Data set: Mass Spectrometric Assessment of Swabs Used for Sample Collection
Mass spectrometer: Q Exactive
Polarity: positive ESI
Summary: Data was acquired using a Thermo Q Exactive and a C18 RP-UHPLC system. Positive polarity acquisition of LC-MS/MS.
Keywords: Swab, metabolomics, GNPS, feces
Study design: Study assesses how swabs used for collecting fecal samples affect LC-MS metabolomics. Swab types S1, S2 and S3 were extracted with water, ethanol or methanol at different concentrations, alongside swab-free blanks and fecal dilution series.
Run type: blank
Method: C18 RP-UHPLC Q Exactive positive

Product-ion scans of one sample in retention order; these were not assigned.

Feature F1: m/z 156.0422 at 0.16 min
156.0423,95
132.9588,16
131.9743,61
130.0630,10
115.9641,7
113.9638,100
108.9584,9
90.9478,27
74.0967,20
72.9374,65

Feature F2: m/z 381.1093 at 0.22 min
375.1734,10
291.1048,16
260.0529,15
219.0825,100
205.0678,13
202.0698,13
196.8687,11
164.9204,12
159.0508,18
79.0719,8

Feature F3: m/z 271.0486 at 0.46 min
271.0491,12
212.1276,6
191.0227,92
173.0122,100
170.0574,6
155.0014,9
147.0327,8
129.0225,6
70.0655,8
56.9653,12

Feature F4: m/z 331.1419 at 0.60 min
331.1407,62
287.1155,41
233.0695,25
233.0325,15
215.0592,100
215.0237,24
203.0580,38
191.0589,33
189.0438,18
185.0484,29

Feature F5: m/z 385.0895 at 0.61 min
328.7184,4
253.0749,19
252.0730,100
234.0636,4
184.0735,5
162.0769,5
140.8933,3
136.0617,6

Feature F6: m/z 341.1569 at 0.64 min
341.1581,100
323.1465,6
259.3245,3
241.1051,3
233.0697,3
215.0601,5
124.0378,3
104.1065,3
95.0848,3
70.0655,6

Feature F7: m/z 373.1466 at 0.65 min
373.1466,100
240.1357,5
233.0690,7
215.0591,18
209.9963,4
203.0533,7
193.0841,5
123.0448,5

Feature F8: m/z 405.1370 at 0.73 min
405.1350,100
343.1366,19
242.9969,6
240.1593,5
207.0315,6
181.0501,21
140.0561,4

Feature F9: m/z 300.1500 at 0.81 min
300.1492,100
294.3468,8
281.1361,11
217.0752,13
206.0706,13
199.0636,12
112.0873,11
99.0440,8
85.0285,15
70.0653,13

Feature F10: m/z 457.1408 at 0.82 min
315.0415,51
297.0317,100
279.0223,5
245.0698,11
217.0749,29
199.0643,26
143.1061,3
125.0963,4
107.0856,4

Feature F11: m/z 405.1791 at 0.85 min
359.1751,7
341.1637,10
323.1514,4
263.0798,13
245.0697,100
235.0850,6
227.0595,23
217.0750,58
199.0643,40
125.0963,4

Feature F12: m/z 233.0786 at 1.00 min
233.0789,100
175.1124,4
95.0493,4

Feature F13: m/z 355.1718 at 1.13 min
355.1743,100
337.1266,12
193.0495,8
57.0345,6

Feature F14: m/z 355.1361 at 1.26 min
355.1362,100
337.1243,8
252.9795,7
176.9827,5
167.1074,5
155.8816,5
150.0877,6
70.0658,6

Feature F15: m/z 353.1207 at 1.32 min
353.1212,100
260.1748,6
259.9538,7
255.0315,9
86.0601,7
78.8911,5

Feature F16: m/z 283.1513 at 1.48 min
275.0808,7
266.1449,18
257.0701,100
239.0591,90
221.0485,23
215.0588,8
197.0489,18
188.9245,8
163.0050,5
70.0653,6

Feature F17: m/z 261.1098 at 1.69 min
261.1087,100
217.1238,4
199.1118,4
143.1067,23
86.0599,5

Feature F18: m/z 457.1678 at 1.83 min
457.1678,100
386.9904,2
383.1291,3
382.1237,19
295.1153,31
221.0734,1
220.0705,20
219.0630,32
217.0383,2
135.8542,2

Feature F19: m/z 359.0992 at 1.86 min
359.1011,16
254.1750,6
235.0490,36
233.0112,9
218.0424,3
217.0386,100
199.0275,22

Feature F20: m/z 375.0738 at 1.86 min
375.0728,14
357.0626,10
313.0731,23
269.0834,3
251.0209,8
233.0108,100
171.0104,4
151.0385,3

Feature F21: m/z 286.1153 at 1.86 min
286.1137,24
267.1556,6
254.0895,32
253.0859,100
226.0946,15
225.0912,54
222.0632,7
221.0601,19
161.0598,24
104.1070,8

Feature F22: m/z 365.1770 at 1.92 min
365.1784,85
348.1692,4
347.1680,100
70.0655,3

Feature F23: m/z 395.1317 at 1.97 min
395.1287,100
233.0776,16
232.0711,31
185.0807,3
185.0421,5
141.1631,2
70.0650,2

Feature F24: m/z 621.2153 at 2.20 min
621.2157,100
573.1962,38
185.0812,33
140.0684,40
119.1351,7
83.0495,6
67.9511,6

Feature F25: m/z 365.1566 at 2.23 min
365.1546,100
347.1678,28
333.1430,5
321.1201,5
277.0956,7
251.0782,5
233.0693,9
207.0539,10
189.0421,4
163.0276,3

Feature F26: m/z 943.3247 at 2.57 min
499.1263,100
481.1159,8
379.0850,20
337.0721,29
319.0624,79
275.0732,19
187.1122,23
147.0804,18
145.0645,8
121.0649,29

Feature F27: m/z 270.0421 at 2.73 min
265.0366,4
248.0292,4
247.0264,100
229.0159,12
211.0051,9
125.0961,3
70.0654,7

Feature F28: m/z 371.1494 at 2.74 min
371.1515,100
353.1372,24
339.1224,63
321.1126,29
293.1162,22
277.0858,45
261.0905,29
231.0538,33
167.0701,27
89.0597,45

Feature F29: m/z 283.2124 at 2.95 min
283.2125,13
112.0869,65
70.0654,100

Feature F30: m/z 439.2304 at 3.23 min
439.2307,57
421.2202,4
421.1216,14
270.0390,5
269.0361,100
251.0255,6
123.0422,3
70.0653,4

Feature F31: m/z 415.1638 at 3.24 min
415.1636,25
263.0800,50
246.0729,4
245.0695,100
227.0590,31

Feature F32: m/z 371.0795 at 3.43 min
371.0800,32
283.0261,100
267.0538,41
265.0156,60
239.0002,44
215.0227,35
212.9845,29
197.0121,99
150.9841,41
105.0335,27

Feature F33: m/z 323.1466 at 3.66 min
323.1464,100
306.2063,10
305.1739,8
153.0914,7
135.0804,8
111.0804,7
109.0650,8
107.0857,7
99.0440,9
95.0855,7

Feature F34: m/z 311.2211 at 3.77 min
292.2271,51
183.1018,53
125.0962,100
123.0806,73
109.1014,54
107.0854,60
99.0805,50
95.0855,61
93.0698,56
81.0700,48

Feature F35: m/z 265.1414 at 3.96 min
265.1412,100
247.1330,10
159.1170,8
137.0964,8
121.0648,8
107.0856,8
99.0440,11
95.0856,8
93.0699,8
81.0701,8

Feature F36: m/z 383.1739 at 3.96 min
365.1420,5
265.0961,6
248.0885,5
247.0853,100
229.0748,53
221.1059,6
211.1449,4
203.0954,22
123.0417,9
99.0441,10

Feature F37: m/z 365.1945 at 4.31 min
365.1937,100
267.1208,10
197.0125,15
195.1016,10
125.0963,8
109.0651,8
107.0859,11
99.0439,11
95.0855,9
81.0701,9

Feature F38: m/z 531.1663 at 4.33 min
316.0032,11
311.0574,77
293.0467,33
253.0158,100
235.0052,38
212.9846,27
163.0755,46
150.9842,36
130.9791,11
105.0336,32

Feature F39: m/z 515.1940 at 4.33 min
399.1114,15
313.0959,25
296.0878,7
295.0850,100
215.0230,35
197.0122,98
191.0589,15
189.0432,11
179.0015,13
56.9653,5

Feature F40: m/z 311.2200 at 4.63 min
311.2193,100
293.2108,24
195.1017,23
163.1120,18
125.0960,21
107.0857,20
95.0855,22
83.0857,19
81.0701,19
71.0859,18

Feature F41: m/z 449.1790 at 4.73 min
449.1784,38
291.2147,27
290.2112,100
276.1962,8
272.2005,10
193.1206,3

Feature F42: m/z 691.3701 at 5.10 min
384.1761,12
383.1746,100
365.1638,52
184.0734,6

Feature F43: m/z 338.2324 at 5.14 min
338.2352,100
320.2216,18
168.1384,63
167.1305,16
133.1013,19
123.0806,17
107.0855,22
95.0856,22
93.0699,25
81.0701,20

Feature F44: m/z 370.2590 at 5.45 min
370.2622,100
326.2690,36
200.1643,25
189.1119,23
172.1334,35
170.1177,45
125.0961,36
97.1012,33
95.0856,27
81.0701,21

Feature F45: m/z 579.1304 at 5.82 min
284.0291,7
283.0260,100
265.0155,63
239.0001,47
220.9896,17
212.9845,32
194.9738,7
176.9996,6
150.9841,43
105.0335,24

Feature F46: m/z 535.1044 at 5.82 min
491.0799,4
343.0263,7
283.0260,31
265.0156,18
239.0000,15
220.9894,5
212.9846,9
150.9841,11
149.0598,100
105.0335,39

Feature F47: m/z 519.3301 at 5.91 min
519.3356,100
184.0735,12
153.0917,8
147.1170,8
123.0803,11
119.0856,9
109.1014,13
95.0855,14
81.0699,10
67.0544,8

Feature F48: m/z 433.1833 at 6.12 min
423.1723,13
406.1649,11
405.1621,100
388.1544,5
387.1516,49
369.1406,6
351.1270,5
123.0418,4
95.0855,3

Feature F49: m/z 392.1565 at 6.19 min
388.1545,7
387.1515,100
369.1407,12
351.1294,5
278.0128,3

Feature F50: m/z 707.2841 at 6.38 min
707.2937,9
419.1786,10
401.1680,4
365.1366,34
197.0125,9
163.0754,33
133.0860,5
105.0336,100
95.0494,4
89.0597,20

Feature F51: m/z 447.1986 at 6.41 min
442.1924,4
437.1883,14
420.1808,9
419.1777,100
401.1668,36
383.1545,4
365.1416,4

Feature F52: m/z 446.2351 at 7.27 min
446.2359,100
390.1735,17
389.1699,51
343.1645,21
333.1069,18
315.0961,58
287.1014,17
259.0339,53
179.0678,60
177.0286,16

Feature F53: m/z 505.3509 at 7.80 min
505.3504,100
227.1306,3
146.2770,3
136.0525,30
134.6787,2
108.7984,3
68.1893,2
64.8710,2
63.7883,3
61.4696,2

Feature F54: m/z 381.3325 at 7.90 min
381.3295,100
365.3005,3
363.3185,8
283.2851,2
197.9311,2
185.0010,2
184.0527,2
145.0428,25
129.0482,16
99.9409,2

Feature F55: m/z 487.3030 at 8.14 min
487.2999,100
406.1540,3
300.1072,3
209.2095,3
120.8703,3
